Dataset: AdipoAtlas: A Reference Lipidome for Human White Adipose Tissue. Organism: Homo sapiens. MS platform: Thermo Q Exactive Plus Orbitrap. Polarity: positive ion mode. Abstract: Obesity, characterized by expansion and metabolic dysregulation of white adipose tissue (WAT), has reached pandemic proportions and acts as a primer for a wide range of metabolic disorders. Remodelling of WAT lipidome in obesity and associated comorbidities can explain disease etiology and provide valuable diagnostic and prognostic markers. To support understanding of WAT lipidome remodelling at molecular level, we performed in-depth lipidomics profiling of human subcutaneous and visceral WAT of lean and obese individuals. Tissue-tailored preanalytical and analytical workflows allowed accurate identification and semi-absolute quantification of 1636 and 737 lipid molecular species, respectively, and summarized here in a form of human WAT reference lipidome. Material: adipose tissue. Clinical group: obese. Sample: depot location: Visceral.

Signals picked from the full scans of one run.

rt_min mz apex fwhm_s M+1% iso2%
0.70 279.217 1.0e6 5 - -
0.71 414.322 2.5e6 9 - -
0.71 306.243 2.4e6 9 - -
0.71 330.264 2.3e6 12 - -
0.71 408.368 2.2e6 10 - -
0.71 446.377 2.0e6 7 - -
0.71 355.234 1.9e6 8 - -
0.71 309.227 1.5e6 10 - -
0.71 494.405 1.5e6 8 - -
0.71 341.135 1.3e6 9 - -
0.71 521.336 1.3e6 5 - -
0.71 464.358 1.3e6 5 - -
0.71 335.279 1.3e6 4 - -
0.71 349.295 1.2e6 4 - -
0.71 371.191 8.6e5 7 - -
0.71 508.385 7.8e5 6 - -
0.72 180.059 2.1e6 11 - -
0.72 221.074 1.9e6 12 - -
0.72 252.217 1.8e6 9 - -
0.72 200.201 1.5e6 8 - -
0.72 196.118 1.4e6 9 - -
0.72 175.148 1.4e6 12 - -
0.72 244.191 1.4e6 10 - -
0.72 296.243 1.3e6 8 - -
0.73 441.788 1.1e6 5 - -
0.74 167.118 1.9e6 9 - -
0.74 431.379 1.8e6 10 - -
0.74 311.197 1.6e6 9 - -
0.74 726.494 1.3e6 8 - -
0.74 444.332 1.2e6 6 - -
0.74 358.295 7.5e5 7 - -
0.74 296.259 7.1e5 10 - -
0.75 452.395 2.3e6 9 - -
0.75 300.199 1.3e6 5 - -
0.75 264.269 1.3e6 6 - -
0.75 244.227 1.1e6 5 - -
0.75 524.453 9.8e5 4 - -
0.76 245.100 1.7e6 8 - -
0.76 194.154 9.8e5 5 - -
0.76 193.097 2.5e6 7 - -
0.76 510.401 2.2e6 11 - -
0.76 488.358 2.0e6 4 - -
0.76 273.167 2.0e6 8 - -
0.76 284.171 1.8e6 7 - -
0.76 153.102 1.5e6 5 - -
0.76 215.126 1.5e6 7 - -
0.76 280.264 1.5e6 11 - -
0.76 250.178 1.4e6 11 - -
0.76 509.468 1.1e6 4 - -
0.76 297.135 9.9e5 10 - -
0.76 429.319 8.8e5 3 - -
0.76 445.636 7.9e5 5 - -
0.76 326.306 7.7e5 7 - -
0.76 195.088 7.0e5 6 - -
0.76 218.190 6.7e5 4 - -
0.76 193.134 6.0e5 3 - -
0.76 216.175 5.9e5 3 - -
0.76 301.216 5.4e5 11 - -
0.77 324.290 2.3e6 15 - -
0.77 384.082 2.0e6 4 - -
0.77 288.253 1.8e6 13 - -
0.77 384.772 1.7e6 8 - -
0.77 254.160 1.6e6 8 - -
0.77 294.279 1.6e6 5 - -
0.77 582.458 1.1e6 3 - -
0.77 510.437 1.0e6 4 - -
0.77 473.345 1.0e6 3 - -
0.77 310.235 9.9e5 9 - -
0.77 171.149 9.3e5 9 - -
0.77 351.244 8.6e5 7 89 -
0.77 344.316 8.1e5 4 - -
0.77 178.107 7.8e5 4 - -
0.77 568.479 7.6e5 4 - -
0.77 610.416 7.6e5 4 - -
0.77 316.285 7.5e5 8 - -
0.77 184.170 7.2e5 5 - -
0.77 531.351 6.7e5 2 - -
0.77 161.071 6.2e5 5 - -
0.77 252.144 5.8e5 4 - -
0.77 229.134 5.0e5 5 - -
0.78 330.300 2.6e6 6 - -
0.78 229.122 1.6e6 7 - -
0.78 654.443 1.4e6 12 - -
0.78 155.086 1.4e6 11 - -
0.78 223.154 1.3e6 8 - -
0.78 226.180 8.6e5 9 - -
0.78 626.484 7.4e5 4 - -
0.78 156.102 7.0e5 10 - -
0.78 256.851 6.4e5 6 - -
0.78 437.374 5.8e5 5 - -
0.78 186.149 4.8e5 4 - -
0.78 252.171 4.6e5 4 - -
0.79 532.385 2.5e6 5 34 -
0.79 355.213 1.7e6 7 - -
0.79 249.065 1.5e6 10 - -
0.79 342.300 9.5e5 9 - -
0.79 262.144 8.0e5 6 - -
0.79 226.098 7.5e5 4 - -
0.79 700.572 7.5e5 7 - -
0.79 179.118 7.0e5 6 - -
0.79 186.113 6.5e5 7 - -
0.79 190.108 6.3e5 6 - -
0.79 328.285 6.0e5 5 - -
0.79 210.087 5.8e5 2 - -
0.80 226.165 2.3e6 8 - -
0.80 540.447 2.2e6 5 33 -
0.80 598.453 2.0e6 6 36 -
0.80 247.181 1.8e6 8 - -
0.80 191.023 1.8e6 10 - -
0.80 231.120 1.6e6 6 - -
0.80 245.129 1.0e6 9 - -
0.80 205.039 8.9e5 5 - -
0.80 554.463 8.9e5 6 - -
0.80 198.149 8.9e5 7 - -
0.80 627.503 8.4e5 6 - -
0.80 187.087 8.0e5 8 - -
0.80 458.276 6.6e5 5 - -
0.80 244.108 6.4e5 5 - -
0.80 347.226 6.2e5 8 - -
0.81 183.092 1.2e6 6 - -
0.81 155.118 1.1e6 6 - -
0.81 666.492 8.5e5 7 - -
0.82 210.124 1.2e6 9 - -
0.82 316.239 1.1e6 6 - -
0.82 313.187 6.0e5 4 - -
0.82 272.161 5.1e5 9 - -
0.82 626.499 2.2e6 7 - -
0.82 224.118 1.8e6 7 - -
0.82 212.165 1.6e6 8 - -
0.82 384.322 1.4e6 6 - -
0.82 646.516 1.2e6 7 - -
0.82 181.072 1.0e6 6 - -
0.82 159.092 1.0e6 7 - -
0.82 189.081 9.7e5 6 - -
0.82 195.127 8.9e5 4 - -
0.82 189.124 7.9e5 7 - -
0.82 596.437 7.6e5 8 - -
0.82 598.489 7.5e5 5 - -
0.82 258.124 7.5e5 10 - -
0.82 229.101 7.1e5 5 - -
0.82 428.230 6.9e5 5 - -
0.82 361.183 6.9e5 4 - -
0.82 370.306 5.5e5 4 - -
0.82 268.227 5.4e5 10 - -
0.82 285.254 4.9e5 9 - -
0.82 203.139 4.8e5 10 - -
0.83 270.191 2.5e6 7 - -
0.83 342.212 1.4e6 8 - -
0.83 398.342 8.3e5 13 - -
0.83 372.322 7.6e5 6 - -
0.83 537.260 5.2e5 4 - -
0.84 576.411 2.5e6 6 31 -
0.84 190.134 2.5e6 8 - -
0.84 642.479 1.6e6 6 - -
0.84 328.197 1.5e6 7 - -
0.84 255.207 7.4e5 6 - -
0.84 504.441 7.0e5 6 - -
0.84 337.274 6.3e5 6 - -
0.84 188.103 6.0e5 11 - -
0.84 284.237 5.4e5 8 - -
0.84 519.461 4.8e5 8 - -
0.84 424.255 4.3e5 8 - -
0.84 193.123 3.8e5 3 - -
0.84 207.142 3.8e5 5 - -
0.85 698.469 1.8e6 10 - -
0.85 233.079 1.7e6 9 - -
0.85 556.304 1.4e6 5 38 -
0.85 584.474 1.4e6 6 44 -
0.85 796.549 1.3e6 5 56 -
0.85 253.165 1.2e6 9 - -
0.85 337.167 1.1e6 10 - -
0.85 255.134 9.0e5 6 - -
0.85 824.581 8.5e5 5 59 -
0.85 640.463 7.6e5 10 - -
0.85 188.082 7.2e5 8 - -
0.85 640.536 6.2e5 4 - -
0.85 670.510 6.1e5 5 - -
0.85 332.161 6.0e5 8 - -
0.85 822.564 5.7e5 4 - -
0.85 189.053 5.5e5 8 - -
0.85 375.174 4.9e5 3 - -
0.85 218.129 4.6e5 8 - -
0.86 177.112 2.1e6 10 - -
0.86 408.261 8.9e5 9 - -
0.86 176.118 7.0e5 9 - -
0.86 295.191 6.6e5 10 - -
0.86 171.113 6.0e5 8 - -
0.86 841.608 5.7e5 6 - -
0.86 189.102 4.6e5 10 - -
0.86 627.535 4.4e5 3 - -
0.86 169.097 4.3e5 8 - -
0.87 278.187 1.1e6 8 - -
0.87 183.102 9.9e5 7 - -
0.87 309.192 8.5e5 8 - -
0.87 281.248 6.0e5 11 - -
0.87 532.304 5.5e5 4 - -
0.87 182.118 4.6e5 9 - -
0.88 528.411 2.4e6 7 33 -
0.88 342.254 1.4e6 6 - -
0.88 395.221 1.1e6 8 - -
